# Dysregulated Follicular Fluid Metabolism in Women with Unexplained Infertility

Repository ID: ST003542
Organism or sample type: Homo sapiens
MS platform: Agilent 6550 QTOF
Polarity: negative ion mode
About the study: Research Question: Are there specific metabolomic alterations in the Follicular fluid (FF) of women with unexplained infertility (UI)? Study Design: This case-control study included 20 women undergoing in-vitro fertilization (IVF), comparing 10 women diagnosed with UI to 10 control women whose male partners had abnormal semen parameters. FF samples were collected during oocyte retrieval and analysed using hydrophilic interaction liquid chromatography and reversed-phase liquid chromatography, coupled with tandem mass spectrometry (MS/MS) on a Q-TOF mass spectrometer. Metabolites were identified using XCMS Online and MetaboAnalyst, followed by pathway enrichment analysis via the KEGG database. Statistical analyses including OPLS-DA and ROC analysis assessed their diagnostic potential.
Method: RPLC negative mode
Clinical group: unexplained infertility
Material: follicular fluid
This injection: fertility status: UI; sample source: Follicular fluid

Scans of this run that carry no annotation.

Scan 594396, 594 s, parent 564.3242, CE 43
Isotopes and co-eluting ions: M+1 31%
#mz	relative abundance
152.9925	5
168.0404	8
224.0658	18
279.2283	25
280.2321	8
281.2439	33
282.2473	9
283.2600	100

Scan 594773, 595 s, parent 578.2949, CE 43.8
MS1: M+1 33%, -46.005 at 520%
#mz	relative abundance
122.9844	7
152.9917	28
168.0392	54
177.0824	7
205.1938	9
207.0053	8
224.0665	32
242.0577	7
242.0735	17
295.2610	11
297.2727	7
303.2294	76
304.2347	28
305.2442	100
306.2466	20
307.2589	10
326.9751	8
381.9916	8

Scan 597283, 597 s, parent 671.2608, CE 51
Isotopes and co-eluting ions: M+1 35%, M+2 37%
#mz	relative abundance
108.9958	28
146.8611	100
160.0294	60
164.9530	25
174.9924	37
260.9982	39
302.1209	78
302.1632	7
355.9761	42
359.9907	80
390.9947	19
416.9629	38
424.9642	45
427.0124	26
442.9762	73
588.9927	71
635.2902	32

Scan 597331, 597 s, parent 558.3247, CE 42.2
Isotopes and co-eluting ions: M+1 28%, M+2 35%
#mz	relative abundance
224.0653	10
283.2605	100
284.2642	19

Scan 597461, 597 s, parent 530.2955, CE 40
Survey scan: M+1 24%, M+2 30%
#mz	relative abundance
168.0396	4
224.0648	5
255.2289	100
256.2335	18

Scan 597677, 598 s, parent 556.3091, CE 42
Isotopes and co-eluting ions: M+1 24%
#mz	relative abundance
224.0651	11
281.2447	14
283.2603	100
284.2630	15

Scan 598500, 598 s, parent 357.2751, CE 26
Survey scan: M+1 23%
#mz	relative abundance
121.0612	42
128.9892	29
196.9979	33
214.9935	33
216.9905	34
219.2099	24
240.9747	22
254.9854	32
257.0027	22
267.9843	26
276.9867	22
280.9764	35
290.9723	41
292.9764	32
295.0371	47
329.0110	28
340.9516	28
357.2743	100

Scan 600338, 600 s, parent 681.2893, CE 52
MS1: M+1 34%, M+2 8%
#mz	relative abundance
109.0244	57
148.9982	72
166.9228	49
178.9935	44
179.0087	45
186.1475	100
206.1588	42
217.0009	50
285.1177	77
355.1680	92
364.9619	46
367.1589	47
385.1712	41
414.9633	42
447.1282	96
448.1257	47
653.2852	40
654.2919	52

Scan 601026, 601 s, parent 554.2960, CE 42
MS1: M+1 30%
#mz	relative abundance
152.9916	6
168.0400	15
224.0654	25
279.2289	66
280.2343	13
281.2441	70
282.2466	13
283.2599	100

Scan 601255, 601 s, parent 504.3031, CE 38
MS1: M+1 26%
#mz	relative abundance
152.9932	5
168.0394	10
224.0643	18
279.2280	51
280.2312	13
281.2435	56
282.2485	16
283.2598	100

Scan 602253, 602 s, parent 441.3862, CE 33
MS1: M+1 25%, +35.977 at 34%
#mz	relative abundance
112.9982	6
139.1097	9
141.1265	36
142.1275	8
155.1386	7
160.8373	57
162.8326	16
171.0993	8
185.1111	6
281.2068	8
281.2443	83
282.2509	20
283.2494	6
297.2389	16
385.3011	7
401.3338	9
423.3021	8
441.3880	100

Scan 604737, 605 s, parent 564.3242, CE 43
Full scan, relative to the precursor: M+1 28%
#mz	relative abundance
125.0954	4
152.9943	8
168.0403	15
224.0658	23
242.0752	5
251.1984	9
271.2235	5
279.2286	81
280.2352	20
281.2443	95
282.2489	18
283.2592	100
297.2383	6
315.2487	8

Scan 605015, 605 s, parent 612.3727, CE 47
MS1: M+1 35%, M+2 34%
#mz	relative abundance
152.9932	5
224.0652	15
242.0779	6
337.3064	100
338.3099	38

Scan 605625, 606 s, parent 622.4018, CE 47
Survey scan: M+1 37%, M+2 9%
#mz	relative abundance
102.9542	11
152.9926	9
168.0392	8
224.0623	11
309.2772	5
337.3057	100
338.3097	32
339.3100	5

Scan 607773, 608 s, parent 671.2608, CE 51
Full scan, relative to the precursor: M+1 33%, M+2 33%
#mz	relative abundance
135.0051	47
176.9789	52
248.9837	24
270.9754	25
308.9756	80
330.9764	24
364.9960	61
373.9636	67
389.9694	32
404.9702	28
414.9717	27
417.2970	46
494.9837	100
515.3625	41
613.4351	24
621.4385	35
635.2757	89
636.2825	71

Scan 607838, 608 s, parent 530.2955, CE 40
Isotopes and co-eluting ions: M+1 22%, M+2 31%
#mz	relative abundance
224.0643	8
255.2288	100
256.2324	16

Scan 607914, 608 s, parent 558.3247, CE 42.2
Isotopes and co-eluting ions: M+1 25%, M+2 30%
#mz	relative abundance
152.9921	5
224.0652	12
281.2443	8
283.2604	100
284.2625	20

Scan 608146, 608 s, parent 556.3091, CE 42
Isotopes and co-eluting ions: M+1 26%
#mz	relative abundance
224.0658	14
279.2287	8
281.2446	34
282.2469	7
283.2604	100
284.2644	15

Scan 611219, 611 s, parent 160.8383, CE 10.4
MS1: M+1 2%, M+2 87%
#mz	relative abundance
160.8372	100

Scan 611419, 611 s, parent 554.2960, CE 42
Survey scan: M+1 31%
#mz	relative abundance
152.9939	8
168.0385	10
224.0654	30
242.0753	7
269.2435	4
279.2289	100
280.2312	19
281.2445	82
282.2469	14
283.2593	54

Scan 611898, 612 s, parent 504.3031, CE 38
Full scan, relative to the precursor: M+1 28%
#mz	relative abundance
152.9930	12
168.0392	12
194.0559	4
224.0667	22
242.0728	10
279.2292	100
280.2304	25
281.2441	99
282.2481	21
283.2606	67
340.9778	9
486.3973	4

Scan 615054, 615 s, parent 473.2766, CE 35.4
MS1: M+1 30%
#mz	relative abundance
168.0036	1
175.1114	1
205.1555	14
206.1539	1
243.1718	1
279.2323	1
279.9619	1
313.0686	1
318.9703	1
346.9896	1
377.0007	1
413.3443	1
414.9462	1
441.0277	1
457.2470	7
457.3648	2
458.2495	4
473.2773	100

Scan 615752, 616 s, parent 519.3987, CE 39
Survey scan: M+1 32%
#mz	relative abundance
140.0047	58
197.1856	71
251.1969	45
251.2308	76
271.2216	40
279.2249	50
297.2364	63
377.3359	68
391.3122	42
403.3181	60
441.4041	38
459.3810	41
459.4150	50
485.3921	58
501.3896	100
503.4052	85
504.4018	53
519.3942	39

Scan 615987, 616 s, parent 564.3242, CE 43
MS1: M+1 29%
#mz	relative abundance
152.9922	14
168.0396	7
224.0632	25
225.2175	5
251.1982	8
279.2289	100
280.2315	24
281.2000	7
281.2448	97
282.2475	15
283.2360	6
283.2614	44
297.2381	5
315.2503	23
487.4462	7
521.4559	6
531.4341	7
549.4444	8

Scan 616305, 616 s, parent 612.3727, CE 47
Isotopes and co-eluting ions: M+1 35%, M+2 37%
#mz	relative abundance
139.1081	6
152.9935	8
168.0388	11
224.0645	18
225.0686	5
337.3074	100
338.3101	33
339.3204	5
364.9806	8

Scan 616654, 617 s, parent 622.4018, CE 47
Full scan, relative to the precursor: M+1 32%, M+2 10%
#mz	relative abundance
102.9532	18
120.9852	7
152.9965	9
168.0399	7
190.9941	5
224.0649	22
255.2273	5
314.9775	5
335.9999	5
337.3060	100
338.3100	18
339.3130	10
355.0142	8
365.1783	5
468.9804	4
476.9467	5
507.4488	6
591.4555	5

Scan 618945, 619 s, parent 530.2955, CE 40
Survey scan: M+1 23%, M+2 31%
#mz	relative abundance
168.0400	4
224.0646	7
255.2297	100
256.2303	15

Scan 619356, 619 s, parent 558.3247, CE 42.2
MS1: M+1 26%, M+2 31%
#mz	relative abundance
152.9935	5
224.0644	14
281.2450	18
282.2453	7
283.2599	100
284.2624	16

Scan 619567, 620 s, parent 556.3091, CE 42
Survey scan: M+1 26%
#mz	relative abundance
168.0398	11
224.0653	28
279.2282	14
280.2306	12
281.2443	96
282.2477	12
283.2594	100
284.2628	15

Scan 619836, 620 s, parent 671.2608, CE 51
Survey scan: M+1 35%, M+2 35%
#mz	relative abundance
111.9560	100
135.0005	28
146.9828	37
158.8908	27
158.9856	29
226.9819	30
327.2135	35
333.2003	29
354.9750	30
380.9743	44
412.9411	27
424.9812	28
452.9749	31
483.0113	31
494.9380	34
617.4370	58
635.2888	27
636.2670	38
